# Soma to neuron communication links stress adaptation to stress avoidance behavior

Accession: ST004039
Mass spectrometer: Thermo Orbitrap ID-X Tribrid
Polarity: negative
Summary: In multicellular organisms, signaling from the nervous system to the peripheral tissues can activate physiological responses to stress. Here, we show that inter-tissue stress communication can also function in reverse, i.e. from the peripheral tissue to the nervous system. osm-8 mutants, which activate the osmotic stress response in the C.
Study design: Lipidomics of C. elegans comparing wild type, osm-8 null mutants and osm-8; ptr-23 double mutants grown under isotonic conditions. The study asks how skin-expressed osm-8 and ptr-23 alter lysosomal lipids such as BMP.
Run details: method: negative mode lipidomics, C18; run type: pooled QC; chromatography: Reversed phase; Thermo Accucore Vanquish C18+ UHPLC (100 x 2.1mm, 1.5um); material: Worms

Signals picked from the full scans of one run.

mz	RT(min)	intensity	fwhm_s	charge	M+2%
559.2757	12.94	4.7e4	78	-	-
850.5956	12.96	2.3e5	8	1	-
815.6609	12.96	2.0e5	8	1	-
615.4838	12.96	9.1e4	9	-	-
748.5275	12.96	6.3e4	9	-	-
297.0977	12.96	5.5e4	64	-	-
295.1186	12.96	5.2e4	87	-	-
736.5278	12.99	2.2e5	9	1	-
760.5278	12.99	1.5e5	9	1	-
509.2600	12.99	4.5e4	67	-	-
437.2388	12.99	4.4e4	35	-	-
819.6222	13.01	3.5e5	9	1	13
759.5538	13.01	7.9e4	9	-	-
341.1237	13.01	7.0e4	91	-	-
771.5174	13.01	6.8e4	8	-	-
589.2861	13.01	4.3e4	64	-	-
938.6090	13.04	2.1e5	11	1	-
792.5751	13.04	1.5e5	9	1	-
784.5124	13.04	1.4e5	8	-	-
742.5390	13.04	1.1e5	9	1	-
513.3064	13.04	5.1e4	30	-	-
483.3323	13.04	4.9e4	70	-	-
457.2802	13.07	9.4e4	429	-	-
746.5332	13.07	9.1e4	11	-	-
599.5002	13.07	6.5e4	6	-	-
900.5930	13.07	5.8e4	18	-	-
810.5647	13.07	4.5e4	14	-	-
399.2020	13.09	1.2e5	573	-	-
780.5537	13.09	1.0e5	9	-	-
685.5620	13.09	9.1e4	8	-	-
1488.1010	13.12	1.1e5	8	1	-
772.5492	13.14	2.7e5	11	1	-
505.2287	13.14	5.9e4	209	-	-
294.1789	13.14	5.0e4	15	-	-
284.1219	13.14	4.8e4	59	-	-
770.5690	13.14	4.5e4	20	-	-
543.3171	13.14	4.3e4	53	-	-
495.4779	13.17	2.5e5	8	1	-
806.5696	13.17	1.8e5	8	-	-
880.6057	13.17	1.7e5	12	1	-
844.5528	13.17	7.0e4	12	-	-
584.5255	13.17	6.4e4	8	-	-
281.1029	13.17	4.4e4	43	-	-
399.3112	13.19	4.5e4	24	-	-
393.3735	13.22	4.5e4	6	-	-
253.1807	13.22	4.3e4	69	-	-
478.2373	13.22	4.3e4	15	-	-
705.3161	13.24	1.3e5	27	1	-
710.5120	13.24	6.1e4	8	-	-
551.2707	13.24	4.8e4	29	-	-
718.3140	13.27	1.8e5	11	1	-
766.5383	13.27	1.1e5	14	1	-
847.5807	13.27	6.6e4	26	1	-
416.2367	13.27	4.9e4	134	-	-
402.2211	13.27	4.5e4	61	-	-
527.5041	13.29	3.5e5	8	1	-
926.6090	13.29	3.0e5	20	1	19
685.5043	13.29	2.0e5	14	-	-
699.5775	13.29	1.8e5	9	1	-
409.3320	13.29	4.4e4	46	-	-
859.6501	13.32	2.2e5	9	1	-
822.5257	13.32	8.8e4	8	-	-
281.1757	13.32	4.4e4	157	-	-
811.5292	13.34	7.9e4	11	-	-
321.1917	13.34	4.7e4	62	-	-
455.3737	13.34	4.4e4	81	-	-
448.2266	13.34	4.4e4	64	-	-
725.5285	13.37	2.0e5	24	1	-
295.1550	13.37	5.4e4	18	-	-
270.2154	13.37	4.4e4	76	-	-
635.4889	13.40	8.3e4	17	-	-
365.2669	13.40	7.7e4	20	-	-
774.5638	13.40	5.8e4	12	-	-
563.2708	13.40	4.4e4	15	-	-
327.1084	13.40	4.4e4	29	-	-
851.6482	13.42	3.1e5	9	1	-
449.3609	13.42	1.2e5	9	-	-
619.4427	13.42	7.6e4	8	-	-
487.3790	13.42	4.3e4	11	-	-
543.4626	13.45	3.1e5	9	1	-
395.1918	13.45	5.8e4	26	-	-
438.3948	13.45	5.5e4	6	-	-
727.5275	13.47	2.0e5	11	-	-
894.6217	13.47	1.6e5	12	1	-
860.5410	13.47	9.6e4	8	-	-
742.5388	13.47	9.6e4	6	1	-
845.6364	13.47	5.7e4	6	-	-
806.5904	13.47	5.7e4	8	-	-
349.1864	13.47	5.2e4	90	-	-
267.1600	13.47	4.8e4	68	-	-
334.1587	13.50	5.4e4	41	-	-
748.5489	13.50	4.9e4	6	-	-
465.2337	13.50	4.8e4	40	-	-
798.5639	13.52	5.6e4	14	-	-
950.6088	13.52	5.4e4	6	-	-
481.2287	13.52	4.4e4	18	-	-
258.1062	13.52	4.3e4	46	-	-
772.5488	13.55	2.7e5	11	1	-
596.5256	13.55	2.5e5	9	1	-
736.5279	13.55	2.3e5	9	1	-
